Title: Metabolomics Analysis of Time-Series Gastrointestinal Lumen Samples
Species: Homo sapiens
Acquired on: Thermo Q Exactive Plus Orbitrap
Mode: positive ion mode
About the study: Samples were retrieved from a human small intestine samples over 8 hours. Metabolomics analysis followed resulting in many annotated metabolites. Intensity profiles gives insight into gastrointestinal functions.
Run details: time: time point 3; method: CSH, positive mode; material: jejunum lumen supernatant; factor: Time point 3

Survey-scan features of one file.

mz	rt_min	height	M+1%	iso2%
214.0361	9.15	5.4e5	-	-
214.1161	9.15	1.9e5	-	-
196.1806	9.15	1.4e5	-	-
342.8700	9.15	1.3e5	-	-
805.5525	9.15	1.1e5	-	-
159.0272	9.16	1.4e5	-	-
414.8699	9.18	1.3e5	-	-
214.0646	9.18	2.0e5	-	-
302.1418	9.18	1.3e5	-	-
227.9560	9.19	1.0e5	-	-
213.2329	9.20	1.2e5	-	-
702.6756	9.21	1.0e5	-	-
199.1814	9.21	1.0e5	-	-
210.0591	9.22	1.4e5	-	-
158.0199	9.22	1.3e5	-	-
760.8245	9.22	1.1e5	-	-
158.0352	9.24	1.2e5	-	-
180.1026	9.24	1.9e5	-	-
214.1445	9.25	5.1e5	-	-
196.1598	9.25	1.6e5	-	-
196.1787	9.25	1.2e5	-	-
140.9977	9.25	1.1e5	-	-
422.8835	9.26	1.7e5	-	-
196.1620	9.26	1.2e5	-	-
346.8820	9.26	1.2e5	-	-
803.5466	9.27	7.4e5	55	-
352.2473	9.27	1.5e5	-	-
341.3176	9.27	1.5e5	-	-
140.0687	9.27	1.4e5	-	-
480.8423	9.27	1.2e5	-	-
336.2313	9.27	1.2e5	-	-
430.2451	9.27	4.0e5	-	-
469.3306	9.27	1.6e5	-	-
397.3804	9.27	1.5e5	-	-
321.2607	9.27	1.1e5	-	-
227.2073	9.29	1.5e5	-	-
198.1964	9.29	1.3e5	-	-
199.1831	9.29	1.0e5	-	-
158.0639	9.30	1.0e5	-	-
196.1810	9.31	1.7e5	-	-
214.0315	9.32	6.3e5	15	-
214.1449	9.32	5.5e5	-	-
196.1191	9.32	1.1e5	-	-
125.1078	9.33	5.3e5	-	-
214.0341	9.34	7.6e5	12	-
142.0043	9.34	4.1e5	-	-
228.2334	9.34	1.3e5	-	-
140.9975	9.35	1.0e5	-	-
438.3500	9.37	2.1e5	-	-
214.1167	9.37	1.3e5	-	-
167.0346	9.37	1.0e5	-	-
214.1095	9.37	3.2e5	-	-
214.0678	9.37	1.8e5	-	-
378.2993	9.39	1.3e5	-	-
416.3747	9.40	1.0e5	-	-
139.1235	9.41	7.7e5	11	-
760.8248	9.43	1.1e5	-	-
158.0198	9.45	1.3e5	-	-
214.0645	9.48	1.6e5	-	-
214.1482	9.49	7.4e5	-	-
196.2208	9.49	1.2e5	-	-
214.9576	9.50	1.9e5	-	-
130.1618	9.50	2.0e5	-	-
196.1811	9.50	1.9e5	-	-
342.8699	9.50	1.4e5	-	-
198.1971	9.52	1.6e5	-	-
158.0352	9.52	1.5e5	-	-
284.2789	9.52	1.0e5	-	-
214.1502	9.53	6.1e5	-	-
885.6762	9.53	2.0e5	78	-
880.7203	9.53	1.4e5	-	-
284.9112	9.53	1.3e5	-	-
478.8453	9.54	1.6e5	-	-
214.1128	9.56	1.9e5	-	-
792.6560	9.57	5.4e5	54	29
799.7586	9.57	4.0e5	41	22
841.8051	9.57	2.8e5	68	-
855.8203	9.57	2.3e5	53	-
422.3280	9.57	1.3e5	-	-
178.1234	9.57	1.2e5	-	-
183.1945	9.57	1.1e5	-	-
775.6746	9.58	1.5e5	-	-
1166.9592	9.59	1.8e5	60	-
490.8712	9.59	1.1e5	-	-
180.1601	9.61	1.2e5	-	-
214.0357	9.62	5.9e5	-	-
234.1159	9.63	1.0e5	-	-
198.9575	9.63	1.0e5	-	-
187.1269	9.63	1.1e5	-	-
214.0644	9.64	1.5e5	-	-
159.0269	9.64	1.2e5	-	-
172.1339	9.64	1.1e5	-	-
196.1591	9.65	1.7e5	-	-
366.3744	9.65	1.3e5	-	-
805.5522	9.66	1.4e5	-	-
213.1918	9.66	1.2e5	-	-
196.1202	9.66	1.1e5	-	-
682.8085	9.66	1.0e5	-	-
734.8259	9.66	1.0e5	-	-
214.0338	9.66	7.2e5	-	-
